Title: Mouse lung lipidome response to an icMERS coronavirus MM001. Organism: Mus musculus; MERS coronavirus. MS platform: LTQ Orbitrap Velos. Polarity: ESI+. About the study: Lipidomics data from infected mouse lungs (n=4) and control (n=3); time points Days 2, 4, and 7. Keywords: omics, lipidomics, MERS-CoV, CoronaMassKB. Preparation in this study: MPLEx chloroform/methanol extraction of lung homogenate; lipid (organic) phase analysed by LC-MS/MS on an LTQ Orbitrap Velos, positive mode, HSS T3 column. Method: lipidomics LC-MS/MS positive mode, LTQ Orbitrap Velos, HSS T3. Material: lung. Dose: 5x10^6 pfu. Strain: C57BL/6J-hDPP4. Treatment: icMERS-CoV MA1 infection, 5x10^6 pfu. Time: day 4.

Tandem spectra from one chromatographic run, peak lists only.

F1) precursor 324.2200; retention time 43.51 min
307.273 ... 13%
306.229 ... 22%
289.153 ... 2%
288.249 ... 3%
282.271 ... 5%
279.177 ... 100%
268.333 ... 6%
264.237 ... 6%
254.303 ... 2%
239.047 ... 3%
226.285 ... 7%
181.999 ... 2%
156.150 ... 2%

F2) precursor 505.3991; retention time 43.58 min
500.216 ... 4%
497.043 ... 19%
488.577 ... 15%
487.565 ... 100%
476.530 ... 2%
473.755 ... 3%
462.301 ... 2%
460.193 ... 17%
457.458 ... 3%
456.436 ... 3%
450.076 ... 3%
449.290 ... 23%
442.440 ... 3%
431.380 ... 3%
429.436 ... 3%
411.928 ... 2%
403.713 ... 3%
393.366 ... 6%
365.660 ... 5%
351.318 ... 3%
329.251 ... 3%
256.309 ... 2%
245.285 ... 2%
237.201 ... 4%
231.186 ... 2%
201.217 ... 2%
178.160 ... 5%
167.871 ... 2%
123.162 ... 5%
115.120 ... 4%

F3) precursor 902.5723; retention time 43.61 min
885.817 ... 11%
884.814 ... 35%
870.876 ... 4%
866.742 ... 3%
848.925 ... 2%
845.262 ... 4%
844.642 ... 100%
842.959 ... 2%
815.543 ... 3%
808.737 ... 2%
804.742 ... 7%
790.762 ... 2%
776.887 ... 3%
774.721 ... 2%
761.671 ... 2%
740.396 ... 4%
736.587 ... 3%
731.677 ... 4%
729.883 ... 4%
717.864 ... 5%
717.213 ... 2%
661.689 ... 5%
660.714 ... 3%
650.558 ... 2%
649.653 ... 3%
647.360 ... 4%
646.405 ... 4%
642.626 ... 3%
639.681 ... 5%
625.921 ... 7%
623.625 ... 8%
602.967 ... 2%
599.464 ... 2%
590.313 ... 3%
524.558 ... 4%
287.050 ... 51%

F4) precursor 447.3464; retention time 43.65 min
429.471 ... 4%
307.223 ... 100%
289.190 ... 89%
275.322 ... 2%
167.086 ... 4%
149.158 ... 6%
141.047 ... 94%
99.124 ... 23%

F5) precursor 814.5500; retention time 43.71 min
797.682 ... 4%
796.736 ... 100%
782.825 ... 7%
780.735 ... 14%
779.530 ... 5%
778.636 ... 9%
770.616 ... 5%
756.776 ... 3%
754.680 ... 3%
753.793 ... 4%
743.603 ... 15%
727.837 ... 3%
700.481 ... 5%
696.601 ... 3%
674.752 ... 2%
673.716 ... 15%
660.543 ... 10%
648.703 ... 3%
646.576 ... 7%
645.730 ... 6%
642.739 ... 3%
631.762 ... 3%
629.747 ... 74%
628.755 ... 3%
627.766 ... 4%
623.749 ... 4%
622.897 ... 5%
608.642 ... 14%
606.572 ... 3%
594.429 ... 3%
544.678 ... 3%
466.468 ... 3%
390.396 ... 5%
192.177 ... 6%
185.118 ... 8%
184.071 ... 64%

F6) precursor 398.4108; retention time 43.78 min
382.241 ... 3%
381.443 ... 72%
380.417 ... 100%
369.341 ... 3%
366.439 ... 9%
363.370 ... 10%
362.352 ... 4%
353.399 ... 10%
352.376 ... 24%
343.377 ... 2%
342.315 ... 7%
341.351 ... 4%
340.359 ... 9%
339.391 ... 3%
322.394 ... 4%
321.319 ... 3%
312.387 ... 3%
301.345 ... 4%
300.301 ... 2%
299.216 ... 79%
296.096 ... 2%
285.326 ... 4%
281.308 ... 2%
267.215 ... 5%
261.249 ... 3%
255.236 ... 18%
245.239 ... 3%
243.298 ... 3%
227.012 ... 5%
199.101 ... 10%
113.111 ... 2%

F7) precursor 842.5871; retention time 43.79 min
842.591 ... 9%
825.604 ... 2%
824.729 ... 100%
808.759 ... 7%
806.744 ... 10%
662.566 ... 3%
657.687 ... 5%
636.499 ... 3%
625.676 ... 7%
622.516 ... 28%
603.729 ... 2%
524.475 ... 19%
506.411 ... 9%
184.050 ... 12%

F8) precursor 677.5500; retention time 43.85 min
186.078 ... 13%
185.077 ... 28%
184.073 ... 100%
125.000 ... 3%

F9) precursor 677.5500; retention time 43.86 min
659.653 ... 16%
621.547 ... 4%
555.517 ... 5%
186.019 ... 14%
185.017 ... 33%
184.029 ... 100%

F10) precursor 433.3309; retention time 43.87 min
424.732 ... 3%
416.331 ... 20%
415.459 ... 50%
397.465 ... 2%
375.347 ... 4%
363.396 ... 4%
349.428 ... 3%
324.040 ... 2%
323.018 ... 22%
322.008 ... 2%
321.036 ... 31%
319.097 ... 5%
307.320 ... 51%
293.233 ... 22%
289.312 ... 100%
288.311 ... 10%
275.136 ... 91%
273.118 ... 4%
211.021 ... 6%
209.105 ... 4%
207.206 ... 3%
191.234 ... 3%
177.165 ... 3%
167.104 ... 3%
149.036 ... 36%
141.156 ... 59%
127.897 ... 3%
127.100 ... 52%
121.091 ... 2%
99.087 ... 13%
85.114 ... 30%

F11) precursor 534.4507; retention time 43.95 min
528.884 ... 4%
525.620 ... 7%
518.354 ... 4%
517.492 ... 73%
516.578 ... 100%
506.577 ... 6%
505.574 ... 5%
503.580 ... 5%
502.558 ... 22%
499.726 ... 19%
498.820 ... 14%
492.480 ... 4%
490.807 ... 8%
489.581 ... 9%
479.470 ... 9%
475.461 ... 9%
474.566 ... 19%
471.382 ... 11%
461.413 ... 4%
460.460 ... 6%
458.505 ... 7%
453.508 ... 8%
447.327 ... 23%
439.349 ... 3%
437.485 ... 4%
432.495 ... 4%
428.454 ... 3%
422.746 ... 4%
404.399 ... 3%
403.394 ... 4%
378.418 ... 3%
347.420 ... 3%
343.276 ... 6%
313.269 ... 3%
277.313 ... 4%
199.229 ... 29%

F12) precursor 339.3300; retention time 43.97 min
322.361 ... 10%
321.363 ... 100%
303.372 ... 14%
297.328 ... 2%
283.236 ... 6%
279.293 ... 2%
269.332 ... 8%
265.266 ... 7%
255.284 ... 10%
247.287 ... 4%
241.284 ... 10%
227.287 ... 7%
213.263 ... 8%
209.139 ... 2%
199.222 ... 5%
185.177 ... 4%
171.112 ... 5%
149.192 ... 3%
135.162 ... 2%

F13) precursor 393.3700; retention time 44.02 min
376.421 ... 7%
375.457 ... 100%
337.363 ... 7%
323.348 ... 9%
319.375 ... 3%
309.323 ... 17%
305.370 ... 3%
295.302 ... 12%
291.346 ... 5%
281.283 ... 15%
280.204 ... 3%
277.329 ... 3%
273.318 ... 2%
267.299 ... 10%
263.292 ... 5%
253.314 ... 9%
249.310 ... 7%
239.233 ... 9%
235.283 ... 4%
225.274 ... 6%
221.265 ... 4%
211.242 ... 5%
207.217 ... 5%
193.193 ... 3%
183.199 ... 5%
179.182 ... 4%
169.153 ... 2%
165.187 ... 5%
155.095 ... 4%
151.107 ... 5%
150.062 ... 2%
149.055 ... 4%
137.124 ... 5%
123.158 ... 5%
113.143 ... 2%
109.130 ... 4%

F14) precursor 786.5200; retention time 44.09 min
768.764 ... 2%
601.618 ... 100%
600.637 ... 18%
599.667 ... 15%
184.051 ... 6%

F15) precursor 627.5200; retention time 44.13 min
610.612 ... 2%
609.583 ... 6%
569.667 ... 2%
394.436 ... 2%
344.347 ... 3%
341.956 ... 7%
341.351 ... 67%
340.376 ... 100%
339.393 ... 46%
271.258 ... 4%
270.282 ... 6%
269.283 ... 6%
203.170 ... 3%

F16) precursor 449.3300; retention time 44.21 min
433.445 ... 5%
432.432 ... 9%
431.419 ... 100%
413.463 ... 10%
393.440 ... 8%
391.367 ... 37%
383.749 ... 6%
373.756 ... 6%
368.402 ... 3%
365.330 ... 13%
364.252 ... 4%
355.308 ... 4%
353.793 ... 3%
323.311 ... 4%
309.307 ... 40%
308.331 ... 65%
307.150 ... 14%
291.286 ... 75%
290.239 ... 42%
289.177 ... 16%
254.270 ... 6%
249.222 ... 7%
233.265 ... 5%
207.195 ... 4%
169.166 ... 5%
168.154 ... 3%
167.188 ... 6%
163.202 ... 3%
151.161 ... 5%
149.062 ... 4%
141.150 ... 65%
135.167 ... 3%
133.073 ... 6%
123.155 ... 12%

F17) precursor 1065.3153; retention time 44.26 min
1048.066 ... 100%
1047.103 ... 46%
1030.969 ... 17%
1029.811 ... 14%
1022.445 ... 24%
1014.766 ... 12%
1007.768 ... 16%
1005.545 ... 81%
977.971 ... 12%
972.039 ... 21%
961.775 ... 13%
952.710 ... 13%
951.998 ... 27%
929.751 ... 19%
924.905 ... 43%
829.775 ... 22%
803.536 ... 13%
797.658 ... 13%
781.546 ... 27%
757.865 ... 15%
744.872 ... 16%
705.859 ... 22%
671.728 ... 13%
661.564 ... 27%
652.032 ... 15%
645.719 ... 15%
634.223 ... 13%
617.806 ... 26%
589.700 ... 18%
499.560 ... 14%
474.951 ... 14%
458.530 ... 14%
443.284 ... 20%
442.441 ... 13%
441.510 ... 13%
303.055 ... 15%

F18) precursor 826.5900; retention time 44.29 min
809.645 ... 4%
808.720 ... 100%
792.914 ... 4%
790.749 ... 4%
768.739 ... 2%
766.803 ... 2%
739.689 ... 4%
685.710 ... 9%
641.717 ... 11%
601.682 ... 5%
600.688 ... 3%
435.392 ... 3%
186.114 ... 3%
185.096 ... 8%
184.018 ... 51%

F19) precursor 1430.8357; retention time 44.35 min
1413.003 ... 100%
1399.111 ... 23%
1393.773 ... 17%
1387.201 ... 37%
1370.922 ... 10%
1354.698 ... 4%
1342.909 ... 8%
1300.667 ... 26%
1256.039 ... 38%
1228.027 ... 18%
1174.840 ... 48%
1159.887 ... 14%
1025.216 ... 27%
1009.084 ... 32%
1006.811 ... 21%
961.116 ... 26%
946.660 ... 47%
914.094 ... 22%
871.788 ... 7%
862.656 ... 23%
858.610 ... 13%
813.545 ... 10%
781.844 ... 10%
768.875 ... 23%
641.804 ... 15%
546.677 ... 8%
503.562 ... 24%
343.249 ... 7%
330.042 ... 3%

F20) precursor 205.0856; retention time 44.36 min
205.082 ... 97%
198.048 ... 89%
194.031 ... 92%
183.044 ... 91%
177.089 ... 84%
177.073 ... 93%
118.094 ... 84%
115.122 ... 98%
105.899 ... 100%
90.060 ... 83%

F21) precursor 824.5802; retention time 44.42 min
807.550 ... 3%
806.689 ... 48%
765.742 ... 4%
740.672 ... 3%
641.588 ... 3%
639.613 ... 4%
625.731 ... 4%
624.668 ... 2%
599.580 ... 16%
540.463 ... 2%
524.443 ... 3%
184.863 ... 4%
184.038 ... 100%

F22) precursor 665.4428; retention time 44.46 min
657.243 ... 6%
648.641 ... 14%
647.682 ... 53%
646.754 ... 17%
630.773 ... 4%
629.671 ... 5%
622.307 ... 5%
620.668 ... 8%
610.473 ... 3%
609.541 ... 100%
608.549 ... 27%
607.526 ... 71%
605.565 ... 4%
591.539 ... 6%
589.566 ... 2%
578.534 ... 2%
575.705 ... 2%
571.663 ... 7%
568.673 ... 2%
563.394 ... 3%
553.614 ... 10%
552.651 ... 5%
551.691 ... 4%
550.688 ... 2%
547.652 ... 2%
537.454 ... 3%
524.665 ... 5%
519.594 ... 3%
488.521 ... 3%
477.489 ... 2%
471.463 ... 2%
397.476 ... 3%
325.326 ... 4%
310.386 ... 4%
309.304 ... 3%
195.193 ... 2%

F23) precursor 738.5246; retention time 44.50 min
721.740 ... 8%
720.593 ... 36%
703.639 ... 3%
680.375 ... 7%
675.667 ... 5%
662.551 ... 7%
640.638 ... 9%
602.654 ... 18%
597.555 ... 100%
584.697 ... 3%
583.654 ... 3%
566.598 ... 3%
526.706 ... 3%
510.691 ... 3%
498.414 ... 4%
476.414 ... 5%
475.411 ... 3%
456.326 ... 4%
455.360 ... 3%
435.475 ... 5%
375.382 ... 33%
364.340 ... 20%
341.273 ... 3%
320.302 ... 3%
313.320 ... 5%
304.210 ... 5%
302.240 ... 4%
301.357 ... 6%
267.256 ... 6%
266.317 ... 3%
265.240 ... 4%
264.330 ... 3%
263.273 ... 4%
245.279 ... 4%
185.162 ... 3%
184.095 ... 7%

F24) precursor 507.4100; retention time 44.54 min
498.893 ... 3%
490.532 ... 14%
489.517 ... 100%
477.415 ... 4%
471.538 ... 13%
463.502 ... 2%
462.386 ... 3%
461.557 ... 14%
454.448 ... 2%
451.355 ... 4%
449.501 ... 8%
447.471 ... 11%
435.465 ... 4%
433.475 ... 2%
419.326 ... 3%
409.270 ... 2%
405.343 ... 4%
395.083 ... 4%
329.378 ... 6%
283.184 ... 3%
253.177 ... 3%
235.234 ... 2%
225.052 ... 3%
197.248 ... 3%
151.179 ... 2%

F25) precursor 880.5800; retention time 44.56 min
864.712 ... 5%
863.736 ... 33%
862.722 ... 100%
852.512 ... 5%
848.781 ... 17%
846.928 ... 7%
845.877 ... 12%
844.954 ... 15%
838.704 ... 6%
823.612 ... 12%
822.776 ... 79%
821.779 ... 20%
820.554 ... 8%
811.374 ... 10%
804.721 ... 8%
803.596 ... 7%
793.766 ... 32%
792.343 ... 7%
786.718 ... 12%
782.917 ... 8%
695.592 ... 24%
681.708 ... 9%
669.638 ... 6%
640.602 ... 6%
631.665 ... 6%
625.727 ... 7%
623.667 ... 13%
621.643 ... 23%
609.434 ... 7%
604.631 ... 13%
601.762 ... 9%
575.577 ... 33%
570.540 ... 5%
545.763 ... 6%
341.411 ... 9%
184.139 ... 13%

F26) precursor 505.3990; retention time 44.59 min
497.057 ... 15%
488.737 ... 28%
487.661 ... 100%
477.536 ... 8%
459.721 ... 21%
449.454 ... 15%
420.047 ... 10%
417.307 ... 10%
415.096 ... 6%
414.447 ... 4%
408.304 ... 10%
387.451 ... 7%
374.299 ... 7%
365.669 ... 10%
295.877 ... 7%
291.221 ... 6%
286.281 ... 23%
267.269 ... 12%
123.123 ... 8%

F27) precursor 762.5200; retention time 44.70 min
744.780 ... 6%
621.580 ... 4%
577.631 ... 100%
576.703 ... 19%
575.647 ... 14%
399.398 ... 2%
364.329 ... 4%
184.063 ... 10%

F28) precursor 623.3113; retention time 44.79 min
606.243 ... 100%
604.559 ... 4%
578.654 ... 2%
567.433 ... 6%
337.324 ... 3%
322.033 ... 22%
313.381 ... 5%
267.244 ... 37%
249.301 ... 3%

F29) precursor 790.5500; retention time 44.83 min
781.656 ... 2%
773.797 ... 8%
772.691 ... 28%
758.764 ... 4%
756.838 ... 2%
746.892 ... 2%
732.825 ... 2%
692.724 ... 3%
650.633 ... 2%
649.672 ... 68%
605.708 ... 100%
605.080 ... 4%
496.571 ... 2%
401.437 ... 8%
388.328 ... 2%
341.384 ... 4%
192.108 ... 2%
185.112 ... 2%
184.104 ... 17%

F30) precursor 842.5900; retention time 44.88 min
825.677 ... 3%
824.702 ... 100%
808.792 ... 5%
806.702 ... 21%
783.827 ... 3%
742.713 ... 3%
701.705 ... 3%
662.552 ... 57%
657.636 ... 15%
648.498 ... 5%
625.696 ... 4%
623.725 ... 3%
622.504 ... 89%
603.706 ... 4%
538.246 ... 3%
524.486 ... 15%
506.440 ... 6%
484.513 ... 2%
218.078 ... 4%
184.032 ... 21%

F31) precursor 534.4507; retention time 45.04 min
517.552 ... 26%
516.529 ... 50%
506.677 ... 2%
504.591 ... 2%
502.320 ... 3%
499.275 ... 4%
489.360 ... 7%
488.539 ... 4%
479.288 ... 100%
476.479 ... 4%
475.244 ... 4%
474.150 ... 6%
458.535 ... 5%
447.394 ... 30%
423.462 ... 5%
397.385 ... 2%
321.113 ... 2%

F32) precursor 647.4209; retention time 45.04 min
647.421 ... 85%
591.359 ... 100%
535.296 ... 53%
479.234 ... 6%

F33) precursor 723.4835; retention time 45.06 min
714.546 ... 3%
706.664 ... 22%
705.660 ... 47%
704.678 ... 14%
693.047 ... 2%
691.471 ... 4%
678.743 ... 3%
665.805 ... 5%
664.569 ... 100%
648.486 ... 3%
647.551 ... 99%
625.753 ... 9%
582.500 ... 8%
540.738 ... 3%
538.637 ... 25%
537.517 ... 2%
467.480 ... 3%
365.357 ... 40%
364.344 ... 61%
360.348 ... 10%
359.414 ... 13%
184.207 ... 6%

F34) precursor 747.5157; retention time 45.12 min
724.136 ... 3%
720.922 ... 3%
690.320 ... 2%
635.345 ... 3%
581.470 ... 2%
515.704 ... 3%
500.222 ... 2%
473.729 ... 2%
390.192 ... 4%
386.280 ... 4%
384.261 ... 10%
383.258 ... 5%
365.265 ... 6%
364.259 ... 3%
363.249 ... 4%
362.414 ... 2%
362.245 ... 4%
359.663 ... 3%
350.064 ... 3%
336.201 ... 2%
334.233 ... 2%
317.899 ... 3%
267.287 ... 3%
266.283 ... 4%
248.072 ... 2%
246.104 ... 3%
221.805 ... 3%
185.077 ... 14%
184.073 ... 100%
167.992 ... 4%
133.100 ... 4%
119.085 ... 4%
117.070 ... 4%
93.966 ... 2%
93.070 ... 5%
91.054 ... 6%

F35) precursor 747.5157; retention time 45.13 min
739.019 ... 8%
730.706 ... 18%
729.674 ... 100%
715.297 ... 5%
711.709 ... 5%
691.629 ... 10%
689.599 ... 17%
688.695 ... 9%
687.546 ... 4%
671.763 ... 8%
649.801 ... 14%
635.625 ... 10%
627.619 ... 3%
617.663 ... 3%
606.798 ... 18%
600.951 ... 4%
575.604 ... 81%
547.602 ... 5%
491.509 ... 5%
485.283 ... 4%
479.376 ... 4%
469.361 ... 30%
393.430 ... 3%
390.358 ... 7%
386.365 ... 5%
384.312 ... 29%
383.345 ... 26%
382.395 ... 3%
365.313 ... 63%
364.272 ... 79%
363.281 ... 37%
362.305 ... 52%
301.211 ... 5%
265.315 ... 3%
185.055 ... 3%
184.098 ... 18%

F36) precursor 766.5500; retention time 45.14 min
625.517 ... 17%
375.251 ... 2%
341.305 ... 10%
201.163 ... 3%
184.073 ... 100%
133.086 ... 3%
102.128 ... 16%

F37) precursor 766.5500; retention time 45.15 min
749.642 ... 20%
748.647 ... 17%
708.908 ... 2%
647.554 ... 3%
626.603 ... 2%
625.657 ... 100%
543.654 ... 2%
406.332 ... 4%
403.470 ... 9%
392.437 ... 3%
375.361 ... 4%
341.316 ... 6%
184.076 ... 13%

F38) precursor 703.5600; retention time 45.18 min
685.739 ... 12%
684.733 ... 5%
186.147 ... 9%
185.102 ... 28%
184.098 ... 100%

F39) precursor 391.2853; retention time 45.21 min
373.361 ... 5%
279.181 ... 100%
261.143 ... 16%
167.043 ... 21%
149.010 ... 100%
113.126 ... 37%

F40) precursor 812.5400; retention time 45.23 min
794.730 ... 4%
714.686 ... 3%
671.638 ... 3%
627.645 ... 100%
626.673 ... 17%
625.636 ... 11%
184.024 ... 3%
